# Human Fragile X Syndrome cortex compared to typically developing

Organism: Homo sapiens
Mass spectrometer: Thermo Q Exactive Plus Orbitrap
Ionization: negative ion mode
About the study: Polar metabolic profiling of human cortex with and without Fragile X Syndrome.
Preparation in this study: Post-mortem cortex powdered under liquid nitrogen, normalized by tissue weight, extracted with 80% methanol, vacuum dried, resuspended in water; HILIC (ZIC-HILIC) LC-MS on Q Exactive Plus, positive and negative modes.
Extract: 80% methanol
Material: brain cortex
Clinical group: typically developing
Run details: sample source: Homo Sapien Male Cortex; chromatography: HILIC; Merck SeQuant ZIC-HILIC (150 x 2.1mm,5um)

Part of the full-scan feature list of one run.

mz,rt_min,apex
88.039,14.61,5.2e5
88.039,14.70,5.4e5
116.071,14.73,5.2e5
102.055,14.73,5.1e5
89.023,14.75,5.1e6
130.086,14.75,1.2e6
116.071,14.92,5.1e5
89.023,14.95,5.0e6
88.039,14.95,5.1e5
94.979,15.07,2.2e6
112.050,15.14,9.2e5
89.023,15.17,4.9e6
130.086,15.17,1.1e6
88.039,15.17,5.4e5
89.023,15.31,4.9e6
112.050,15.31,8.1e5
106.040,15.36,1.0e6
116.071,15.46,4.3e5
89.023,15.48,4.8e6
130.086,15.48,1.1e6
102.055,15.48,5.4e5
89.023,15.63,3.6e6
130.086,15.73,1.2e6
112.050,15.73,1.0e6
116.071,15.73,4.8e5
89.023,15.83,4.3e6
106.040,15.87,1.4e6
130.086,15.92,1.1e6
116.071,15.92,4.6e5
102.055,15.92,4.3e5
89.023,16.00,4.5e6
106.040,16.12,1.1e6
116.071,16.14,4.0e5
106.040,16.19,1.1e6
89.023,16.31,4.1e6
